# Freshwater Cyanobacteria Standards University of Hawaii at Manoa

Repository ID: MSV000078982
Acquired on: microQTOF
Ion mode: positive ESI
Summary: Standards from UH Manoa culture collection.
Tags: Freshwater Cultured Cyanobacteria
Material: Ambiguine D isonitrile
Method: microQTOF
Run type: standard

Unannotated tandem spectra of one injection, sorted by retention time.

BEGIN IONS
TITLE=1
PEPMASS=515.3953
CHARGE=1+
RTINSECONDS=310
515.394 100
513.661 1
513.422 3
513.242 1
513.011 1
512.609 1
483.307 1
479.307 1
477.328 1
456.189 1
456.080 2
450.015 1
444.394 1
437.247 1
435.266 2
430.330 2
429.286 1
404.251 1
367.278 1
363.209 1
354.347 1
353.172 1
351.305 1
327.228 1
307.181 2
266.901 1
244.961 1
183.109 2
END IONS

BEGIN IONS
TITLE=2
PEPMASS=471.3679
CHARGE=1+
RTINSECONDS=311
471.367 100
469.318 5
468.208 1
468.028 1
467.835 1
437.354 2
435.224 1
413.203 2
394.303 1
390.276 2
388.188 2
387.181 6
386.984 1
386.833 1
386.294 3
386.186 2
385.221 2
352.405 2
327.228 1
305.173 1
286.137 3
263.145 2
251.004 2
243.855 1
196.124 2
END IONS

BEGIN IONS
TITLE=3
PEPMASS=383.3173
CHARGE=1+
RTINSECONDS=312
383.317 100
381.461 1
381.303 2
381.162 1
367.217 2
357.377 4
357.230 2
346.709 1
340.976 2
340.246 2
326.156 2
322.964 2
307.069 1
302.174 1
302.041 1
301.222 14
299.135 2
289.175 2
274.156 3
261.112 2
260.144 2
244.951 3
211.834 2
END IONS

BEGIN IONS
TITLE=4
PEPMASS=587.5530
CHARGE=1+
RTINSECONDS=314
587.552 100
586.042 3
585.616 1
585.390 5
584.872 2
584.406 3
583.437 1
577.754 2
573.395 1
569.434 1
567.306 1
547.889 1
530.409 1
509.854 2
501.211 1
369.333 1
362.274 1
343.228 1
335.116 1
333.217 2
326.306 1
300.912 1
300.315 1
296.923 1
291.108 2
281.295 2
274.927 1
228.988 2
END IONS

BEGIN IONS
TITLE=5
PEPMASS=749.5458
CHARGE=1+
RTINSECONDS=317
749.544 100
747.429 10
747.172 4
746.940 4
746.414 6
746.182 5
745.983 4
721.397 4
716.372 3
663.480 5
662.520 4
661.494 4
631.440 4
587.562 5
429.247 4
421.228 3
383.917 3
374.114 5
344.209 4
341.211 5
337.149 4
328.197 3
327.228 3
327.147 4
317.174 4
305.129 3
290.945 4
260.148 4
END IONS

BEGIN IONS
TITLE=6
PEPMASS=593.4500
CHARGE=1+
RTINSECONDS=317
593.451 100
525.392 3
358.232 6
357.234 21
343.205 3
342.212 9
341.209 21
340.208 60
328.191 4
327.190 6
326.190 6
325.185 20
324.178 5
311.168 5
310.162 18
300.179 3
298.164 3
297.153 3
289.171 3
284.149 2
273.147 8
272.146 15
271.140 3
270.128 2
258.130 4
257.129 3
256.114 4
247.134 4
END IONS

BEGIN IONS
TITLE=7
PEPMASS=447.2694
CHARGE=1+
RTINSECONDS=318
447.268 52
416.242 22
415.241 63
400.215 25
399.210 42
372.226 6
371.215 9
359.224 29
358.221 100
357.232 12
343.194 7
340.207 11
330.222 13
325.183 7
323.147 12
301.179 9
300.178 26
290.161 8
285.155 6
276.142 6
260.145 9
258.132 6
248.142 11
246.131 8
235.136 7
234.133 24
232.115 7
219.108 8
END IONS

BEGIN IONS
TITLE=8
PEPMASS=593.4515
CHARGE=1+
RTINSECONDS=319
593.449 100
358.237 9
357.233 27
343.211 4
342.212 16
341.213 13
340.209 57
328.199 3
327.193 10
326.188 6
325.185 17
315.204 3
312.172 3
311.166 4
310.161 21
300.172 3
289.176 3
287.161 6
286.157 3
285.154 3
284.137 4
274.145 3
273.150 5
272.149 15
271.132 3
270.129 4
257.128 3
242.096 2
END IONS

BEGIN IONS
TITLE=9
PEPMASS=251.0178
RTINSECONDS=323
251.017 100
249.169 3
238.994 3
237.995 36
236.997 10
235.994 92
218.046 4
217.049 4
216.047 6
215.041 14
208.986 3
203.012 4
201.028 8
152.050 5
END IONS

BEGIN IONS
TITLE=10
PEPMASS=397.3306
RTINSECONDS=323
397.329 100
395.304 19
395.051 3
394.215 5
360.360 6
357.148 8
END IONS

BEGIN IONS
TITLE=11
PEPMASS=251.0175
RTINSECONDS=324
251.018 77
237.991 44
236.999 13
235.994 100
218.041 5
216.044 14
215.037 16
201.029 6
END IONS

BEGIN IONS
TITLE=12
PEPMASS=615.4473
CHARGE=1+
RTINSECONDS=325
615.450 100
613.749 3
613.648 2
613.452 5
612.905 3
612.627 3
598.187 2
585.332 2
567.549 2
544.091 2
531.526 2
528.708 3
523.532 1
521.605 2
401.219 1
361.231 2
357.232 2
355.055 2
326.214 2
311.306 2
296.330 2
295.102 1
290.173 2
287.022 2
252.179 2
233.135 2
232.114 2
170.100 2
END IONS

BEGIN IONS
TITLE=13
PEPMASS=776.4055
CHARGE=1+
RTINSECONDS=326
776.406 34
774.481 10
647.347 7
646.354 8
435.192 6
394.180 7
393.176 8
392.185 15
390.160 6
386.230 18
385.229 100
358.217 16
357.225 9
356.203 15
344.209 6
342.227 22
341.211 17
340.205 20
326.196 7
325.194 5
312.176 5
300.180 8
298.165 7
290.144 5
284.155 8
261.155 5
250.132 5
248.153 6
END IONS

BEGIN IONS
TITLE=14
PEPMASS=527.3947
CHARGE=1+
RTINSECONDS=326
527.395 100
525.649 1
525.376 3
525.181 1
525.079 1
524.845 2
524.606 1
524.407 1
524.261 1
523.575 1
513.285 1
463.008 1
450.354 1
409.330 2
398.937 1
395.317 1
375.250 2
374.200 1
371.062 1
359.211 2
340.729 1
326.179 1
284.146 2
END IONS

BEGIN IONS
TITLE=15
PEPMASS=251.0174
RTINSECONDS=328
251.017 92
237.993 44
236.998 17
235.993 100
224.015 3
217.042 6
216.053 10
215.042 8
208.977 3
203.021 3
201.021 5
182.049 4
174.021 6
165.050 3
113.919 4
END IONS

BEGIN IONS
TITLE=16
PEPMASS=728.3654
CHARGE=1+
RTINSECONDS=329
728.362 100
726.402 7
725.581 8
700.356 8
687.445 9
686.440 41
685.439 67
387.151 22
368.196 9
361.151 7
360.160 10
359.155 23
358.218 9
343.224 30
342.224 46
341.215 9
340.210 37
327.201 16
326.188 21
316.146 15
312.180 7
281.193 6
280.175 28
272.150 7
269.124 9
265.150 6
263.165 8
236.156 6
END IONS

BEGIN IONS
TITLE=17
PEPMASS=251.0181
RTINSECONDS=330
251.017 84
239.984 5
237.991 37
236.997 24
235.996 100
216.049 18
215.039 19
201.026 6
148.006 3
END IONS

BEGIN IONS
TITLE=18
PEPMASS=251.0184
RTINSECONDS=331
251.018 52
238.992 4
237.992 54
236.999 11
235.997 100
217.046 5
216.049 21
215.040 12
201.028 12
181.079 4
174.021 10
END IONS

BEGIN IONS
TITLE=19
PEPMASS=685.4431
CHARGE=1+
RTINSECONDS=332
685.442 100
683.545 12
683.422 5
682.508 6
682.139 4
681.482 3
653.380 4
625.394 4
605.459 3
565.349 3
533.305 3
480.229 4
429.233 3
386.232 3
355.075 5
349.182 4
343.287 3
338.157 3
332.159 3
328.209 3
290.152 3
287.006 3
278.203 7
276.165 4
269.020 3
225.051 4
199.090 4
171.065 5
END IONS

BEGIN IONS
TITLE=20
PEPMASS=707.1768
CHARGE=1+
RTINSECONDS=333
707.177 100
705.484 11
704.488 7
703.508 13
663.463 9
552.337 4
551.336 8
496.274 5
495.272 7
439.192 4
379.245 10
378.244 9
362.238 4
361.062 3
360.240 15
358.055 4
355.086 4
346.175 4
344.221 4
305.909 3
288.155 4
281.177 4
281.066 4
280.171 3
276.169 4
253.180 4
236.152 4
223.066 4
END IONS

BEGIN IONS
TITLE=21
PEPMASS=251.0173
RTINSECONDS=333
251.018 91
238.992 5
237.994 48
237.000 8
235.993 100
218.058 4
217.071 4
216.053 19
215.043 10
208.981 5
202.994 4
201.023 16
175.015 5
174.004 6
170.066 4
165.042 5
END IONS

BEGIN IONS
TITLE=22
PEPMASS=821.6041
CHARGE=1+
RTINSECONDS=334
821.605 100
819.600 1
819.487 1
END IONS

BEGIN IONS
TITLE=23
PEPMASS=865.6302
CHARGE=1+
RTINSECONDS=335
865.627 100
863.655 2
863.525 3
861.450 2
851.702 1
829.451 1
820.808 2
778.585 2
777.585 1
764.183 1
746.314 2
707.917 2
697.475 1
624.332 1
572.419 1
507.438 2
449.197 2
424.190 1
411.163 2
386.244 1
379.211 1
373.227 2
369.235 1
343.204 1
319.189 2
288.244 2
262.122 2
201.121 2
END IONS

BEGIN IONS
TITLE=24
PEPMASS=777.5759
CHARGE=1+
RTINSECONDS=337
777.579 100
775.528 6
774.518 3
773.385 2
683.522 2
657.378 2
554.174 2
475.171 2
432.276 3
422.184 2
387.232 2
382.470 3
375.265 2
363.148 3
360.251 2
358.233 2
353.807 2
318.182 2
314.147 2
289.175 2
274.156 3
248.144 2
247.141 2
246.120 3
238.116 2
236.146 3
227.207 2
224.105 2
END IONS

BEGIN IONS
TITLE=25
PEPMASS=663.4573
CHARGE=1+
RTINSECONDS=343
663.460 28
661.487 3
660.461 3
645.559 4
609.413 5
608.401 17
607.398 62
571.809 8
553.334 5
552.337 36
551.334 48
543.422 5
497.275 10
496.269 31
495.274 100
460.365 4
457.224 4
441.210 3
440.203 8
439.209 64
391.864 4
384.141 9
383.148 30
363.172 4
328.093 11
327.083 8
307.147 4
252.177 4
END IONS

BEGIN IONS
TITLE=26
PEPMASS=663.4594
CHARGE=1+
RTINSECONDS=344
663.462 12
661.473 12
609.390 5
608.392 24
607.400 49
591.688 6
554.339 4
553.319 8
552.344 33
552.030 4
551.330 62
547.173 5
544.954 5
535.398 4
497.259 4
496.270 36
495.266 100
477.174 4
440.216 9
439.203 45
436.528 4
384.170 4
383.141 27
376.250 4
363.181 4
355.211 4
327.084 11
274.125 5
END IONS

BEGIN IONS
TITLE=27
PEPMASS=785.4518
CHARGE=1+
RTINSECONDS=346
785.452 100
783.434 13
783.194 64
782.189 76
781.182 11
767.418 13
732.430 14
595.307 11
560.308 10
544.299 11
543.323 10
537.317 11
512.285 11
486.212 10
479.265 12
375.224 15
350.224 12
346.232 11
330.168 13
322.220 10
318.233 11
288.135 12
278.156 13
267.172 10
235.135 10
227.133 28
226.124 34
217.108 10
END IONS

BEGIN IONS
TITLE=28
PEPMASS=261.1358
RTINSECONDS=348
261.136 100
260.227 5
260.134 16
259.846 7
END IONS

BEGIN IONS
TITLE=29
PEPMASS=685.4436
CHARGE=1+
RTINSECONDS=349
685.443 100
683.513 1
683.452 1
682.552 1
610.993 1
607.311 1
572.770 1
558.549 1
433.377 1
360.256 1
284.157 1
268.236 1
253.007 1
223.228 1
END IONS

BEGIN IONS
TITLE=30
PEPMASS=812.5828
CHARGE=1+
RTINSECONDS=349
810.443 4
809.537 5
808.201 8
788.891 3
708.460 3
674.353 4
647.625 4
636.254 5
550.698 3
471.206 5
432.184 4
426.228 3
421.254 4
413.221 5
409.201 5
387.234 4
378.206 3
368.146 4
349.265 6
342.213 3
337.208 4
316.172 5
251.014 4
249.129 5
247.141 3
151.134 13
150.134 100
135.109 3
END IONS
